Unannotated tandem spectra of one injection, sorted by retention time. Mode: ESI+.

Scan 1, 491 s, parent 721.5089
59.0621 4
100.1127 4
101.1203 1
184.0750 2
321.2015 1
322.2086 1
369.3632 1
451.2130 1
451.2336 1
579.5289 1
580.5028 1
580.5380 15
603.5833 1
603.6027 1
604.5828 2
604.6100 1
622.5690 1
622.5981 1
703.5814 1
721.5034 100

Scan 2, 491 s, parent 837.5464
184.0733 3
217.0179 10
643.5241 46
654.6144 47
778.6074 100
834.9983 3

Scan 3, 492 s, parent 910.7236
184.0743 8
825.6652 4
852.6807 100

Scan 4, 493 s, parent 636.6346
59.0619 11
217.0309 1
250.2403 1
250.2520 6
250.2698 5
262.2487 1
264.2725 19
264.2976 3
266.2762 2
282.2737 4
337.2677 11
339.2823 7
339.3042 10
341.3102 6
430.3808 13
442.3225 2
549.4901 4
578.5743 18
588.6042 3
600.6014 5
601.5131 16
601.5323 6
601.5576 7
618.6224 59
619.3969 2
619.5164 8
636.6284 100

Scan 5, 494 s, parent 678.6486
59.0624 11
161.1310 1
184.0797 1
262.2498 1
263.2381 1
280.2622 1
309.1957 1
369.3501 1
369.3677 1
370.3553 1
379.2685 1
379.2865 4
381.3006 4
383.3140 1
407.3026 1
440.4198 2
563.5407 1
573.4861 1
579.5944 1
580.5242 3
580.5453 8
601.5161 4
601.5368 1
602.5549 1
602.5895 3
618.1892 1
620.3984 1
620.5947 2
642.6340 1
643.5255 2
643.5462 1
660.5647 1
661.4647 1
676.4267 1
676.4659 1
678.6436 100

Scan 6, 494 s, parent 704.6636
59.0629 11
125.0024 1
155.1053 1
184.0725 15
185.0751 2
335.2335 1
336.2283 1
369.3316 1
369.3548 1
370.3530 3
383.3201 1
528.5348 1
628.5907 3
628.6128 2
646.6088 1
646.6345 1
686.5363 1
704.6659 100

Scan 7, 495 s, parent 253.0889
59.0629 40
88.9377 3
114.9529 2
116.9687 67
134.9792 6
152.9891 2
195.0365 100
253.0895 11

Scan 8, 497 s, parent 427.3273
86.0989 1
104.1086 1
118.9212 3
119.0874 1
125.0047 1
136.9281 2
136.9326 1
162.9462 18
180.9570 2
184.0737 4
222.0216 6
222.0419 1
232.9859 1
233.0035 1
240.0286 3
262.9717 1
264.2684 14
295.2059 2
308.2091 1
324.3119 1
344.9856 1
368.3985 1
376.3782 1
400.1992 2
406.3362 3
418.3205 28
427.3270 100

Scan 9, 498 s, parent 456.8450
162.9482 10
222.0216 3
264.2689 23
264.2946 2
293.0154 2
314.9884 16
396.9920 31
397.0181 3
406.3440 4
418.3249 30
418.8347 4
426.8170 12
427.3274 100
427.8268 15
436.3204 5
456.8501 12

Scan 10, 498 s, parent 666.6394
59.0621 3
243.2243 2
264.2708 3
280.2640 1
282.2778 2
282.2912 1
300.2930 4
311.2975 4
318.2982 3
337.2751 8
340.2911 1
369.0836 2
369.3457 14
590.5817 2
590.5942 1
608.5933 1
618.5839 1
630.6162 3
631.5654 15
633.2922 3
648.6266 36
649.3179 2
649.5731 2
666.6373 100

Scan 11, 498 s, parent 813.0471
184.0719 100
185.0786 3
264.2695 4
614.6226 4
627.5306 3
628.5251 2
632.6267 12
650.6559 3
750.5620 4
778.6180 3
779.6196 2
786.5864 4
787.6599 5
787.6931 3
788.6083 9
788.6423 5
794.6443 3
794.6904 25
809.6196 4
809.6530 5
810.0222 2
810.6584 7

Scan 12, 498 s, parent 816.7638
86.0979 3
125.0002 8
184.0735 100
184.9632 6
185.0762 36
758.5666 6
798.6915 22
814.0817 14

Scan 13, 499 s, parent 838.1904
654.6139 63
655.6193 36
778.6072 100
779.6102 81
835.9904 2
838.1823 15

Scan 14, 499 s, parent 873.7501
184.0736 18
815.6968 100
873.7515 14

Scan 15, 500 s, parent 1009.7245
184.0735 14
815.6980 100
1009.7260 21

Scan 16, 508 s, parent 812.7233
184.0736 5
264.2689 24
282.2793 2
602.6254 2
614.6232 14
616.6387 3
632.6325 48
650.6387 7
671.6285 3
794.6849 100

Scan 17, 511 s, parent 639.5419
59.0644 38
60.0608 3
163.1077 5
195.0368 9
252.2579 5
252.2714 8
264.2722 66
281.2512 7
282.2796 31
335.1674 2
339.2891 18
340.2841 11
340.2957 17
340.3549 2
445.3670 4
510.2051 14
566.2525 6
604.5277 65
604.5557 10
621.5867 9
622.3041 54
639.5369 100

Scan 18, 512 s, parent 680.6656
59.0632 22
264.2687 2
369.3536 1
381.2972 1
427.0139 1
495.2664 3
551.3283 3
586.5872 1
603.5273 1
604.6028 6
607.3881 4
621.0390 1
622.6133 2
663.4474 15
678.4884 1
680.6646 100

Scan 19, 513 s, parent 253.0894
59.0632 50
88.9377 3
114.9532 3
116.9686 79
134.9792 7
152.9891 3
195.0364 100
253.0890 11

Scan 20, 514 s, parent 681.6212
59.0627 89
60.0666 3
264.2711 8
265.2705 4
369.3471 7
370.3527 6
370.3671 4
381.3090 4
382.2952 4
384.3176 4
427.0152 4
428.0036 4
440.1991 5
495.2552 4
496.2725 20
551.3153 6
552.3314 24
587.5990 4
604.5321 4
604.6003 6
605.6088 25
608.3884 23
623.6143 12
664.4587 100
670.5972 11

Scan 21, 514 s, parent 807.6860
59.0622 41
101.1159 5
184.0730 100
184.1006 8
185.0682 6
195.0324 6
236.2352 7
308.3010 9
385.2751 13
430.3371 7
431.3346 5
534.4236 29
536.4382 5
613.5479 6
624.5033 38
624.5626 37
707.5840 12
722.5039 9
745.5639 17
746.5951 6
747.5479 5
747.5842 46
747.6130 46
748.4934 53
748.5726 23
772.4047 6
790.5172 6
790.5679 9
790.5981 6
790.6181 16
790.6838 6
805.1030 13

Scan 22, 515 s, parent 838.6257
184.0736 5
217.0180 8
364.2939 2
626.9885 3
644.5933 100
654.6133 9
655.6170 31
697.6478 4
761.4941 3
773.5582 3
778.6113 8
779.6101 72
780.5492 2
780.6089 2
820.6917 3

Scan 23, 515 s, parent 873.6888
84.0983 1
116.9638 1
184.0711 16
185.0770 4
195.0349 11
200.1437 1
431.3932 2
574.4915 1
576.4856 3
576.5199 4
600.4913 2
600.5206 1
600.5500 1
690.5944 5
703.5727 5
758.5585 1
769.5851 2
770.5563 1
770.5858 3
770.6036 1
813.4440 2
813.5676 2
814.5895 7
815.4880 3
815.5875 6
815.6506 3
815.6880 22
815.7211 14
838.6918 3
844.1530 3
851.7025 3
854.7242 3
855.6611 3
856.7173 2
870.8313 2
873.6843 100

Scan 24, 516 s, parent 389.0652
116.9682 28
134.9787 5
152.9891 2
195.0363 100
371.0544 21
389.0647 7

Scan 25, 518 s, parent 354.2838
57.0732 1
59.0509 7
59.0583 3
59.0655 1
87.0468 3
89.0565 2
89.0679 3
100.1227 2
103.0751 36
103.0996 1
119.0736 4
146.8781 3
148.8905 2
163.1329 4
175.1326 21
195.0346 1
232.9789 4
233.9892 4
250.9960 2
273.2522 7
291.2655 2
292.9963 2
294.0052 8
295.1898 2
319.1983 3
337.2531 10
354.2840 100

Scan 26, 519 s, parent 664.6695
59.0628 14
267.2783 1
278.2825 4
279.2875 5
280.2877 2
296.2990 1
365.2983 1
369.3478 2
370.3507 2
478.4432 1
496.2633 2
552.3164 1
587.0441 1
588.6012 1
606.5987 2
606.6224 2
608.3940 1
608.4366 1
628.6111 1
628.6348 1
629.5364 4
644.6332 1
646.6403 28
647.5480 3
647.6441 1
664.6686 100

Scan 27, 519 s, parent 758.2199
147.0643 2
184.0734 7
207.0322 1
221.0828 3
281.0508 17
295.1043 1
299.0611 1
326.9659 2
341.0170 7
355.0688 6
359.0285 1
400.9822 1
415.0324 5
429.0891 9
503.1060 13
741.2021 1
755.8064 1
758.2188 100

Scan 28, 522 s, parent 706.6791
59.0629 10
161.1354 2
184.0703 1
243.2131 1
262.2472 1
262.2640 1
333.2743 4
339.2751 2
339.2892 1
367.3256 1
385.3452 16
407.3059 1
409.3370 1
547.4741 2
589.6208 1
591.5595 1
601.5117 3
606.6130 2
607.6183 2
612.5948 1
630.6077 2
630.6293 5
646.6046 1
646.6359 1
671.5594 3
688.6553 1
689.5787 6
706.6765 100

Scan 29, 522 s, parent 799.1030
217.0174 54
393.0353 3
411.0469 100
587.0565 8
605.0754 30
781.0778 3
799.1071 20

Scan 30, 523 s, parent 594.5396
195.0436 2
268.3005 6
297.2760 64
297.3037 3
321.2788 100
477.7016 2
534.3000 3
559.5110 3
576.5549 4
576.6088 18
577.5536 3
577.5781 8

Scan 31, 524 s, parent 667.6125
252.2661 4
253.2703 3
264.2698 17
265.2722 16
369.3524 4
370.3495 6
619.6362 9
631.6220 27
632.5767 3
648.6376 2
649.6315 100
649.7171 2

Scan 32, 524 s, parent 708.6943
59.0634 10
184.0691 1
266.2924 1
386.3685 2
387.3575 1
551.3255 2
565.3364 2
593.5126 2
593.5470 3
593.5848 1
632.6560 4
648.4155 2
663.4590 2
673.6346 4
684.5947 1
691.4778 5
691.5024 2
691.6603 3
708.6962 100

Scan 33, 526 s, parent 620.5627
238.2458 2
250.2517 8
251.2511 3
251.2678 4
252.2601 6
263.2270 1
264.2726 16
265.2714 24
266.2758 9
268.2787 2
280.2905 3
282.2762 5
283.2818 2
284.2838 2
321.2794 73
323.2939 70
326.9973 2
427.0177 4
525.2070 2
525.2266 3
540.4679 2
555.2648 2
585.5174 3
590.6102 3
602.6077 4
602.6276 9
603.5281 18
603.5694 3
620.5598 100

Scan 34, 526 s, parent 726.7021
59.0629 11
195.0377 3
233.2307 2
245.2214 2
264.2635 4
337.2738 6
340.2544 3
357.2033 8
358.2134 4
369.3562 20
370.3544 29
371.3562 15
453.3506 5
543.4885 7
611.5367 8
611.5626 2
620.6157 2
621.6317 10
650.5051 6
650.5420 5
650.6500 3
658.6429 2
659.5632 5
664.6219 3
667.4911 6
668.5681 5
668.6140 16
668.6490 6
685.4166 7
685.4572 4
691.5795 3
691.6135 9
709.5055 4
709.5412 2
709.6252 5
726.6968 100

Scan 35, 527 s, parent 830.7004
116.9679 1
184.0730 15
195.0354 10
830.6968 100

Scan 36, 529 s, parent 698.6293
147.1169 3
161.1327 3
243.2109 2
295.2261 3
367.3362 2
369.3519 100
370.3548 13
371.3575 9
645.5587 5
663.5695 9
681.5735 4

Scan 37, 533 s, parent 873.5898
116.9681 5
184.0737 28
185.0749 4
195.0359 87
253.0878 5
575.5082 4
576.5115 6
600.5104 7
602.5389 2
813.5965 2
814.5898 3
815.6559 3
815.6982 4
815.7188 3
856.7480 3
866.7018 2
870.8943 2
873.5969 100

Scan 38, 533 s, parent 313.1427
65.0414 2
81.0667 2
91.0559 80
119.0871 2
121.0811 3
133.1008 6
143.0870 6
149.0211 100
192.9225 5
205.0890 45
230.0980 8
254.1798 8
255.0884 6
295.2265 9
296.2057 6

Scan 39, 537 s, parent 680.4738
264.2697 3
339.2904 4
369.3583 2
383.1419 3
439.2025 3
495.2622 24
551.3317 28
565.5054 3
607.3844 33
607.4094 4
607.4208 3
621.0426 2
644.6360 5
645.5387 3
645.5757 4
645.6093 3
662.6387 20
663.4510 100
663.5575 4
672.6168 27
672.6614 2
680.4661 10

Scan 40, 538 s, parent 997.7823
307.3015 2
427.3544 2
429.3702 77
430.3807 9
445.3675 38
488.4293 4
503.4153 3
504.4220 2
937.5707 2
937.6478 2
939.7098 4
997.7830 100

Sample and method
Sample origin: Homo sapiens
Time: about 3 weeks, before tenth ECT
Material: blood plasma
Treatment: electroconvulsive therapy
Clinical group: treatment-resistant depression
Method: QTOF positive mode
Data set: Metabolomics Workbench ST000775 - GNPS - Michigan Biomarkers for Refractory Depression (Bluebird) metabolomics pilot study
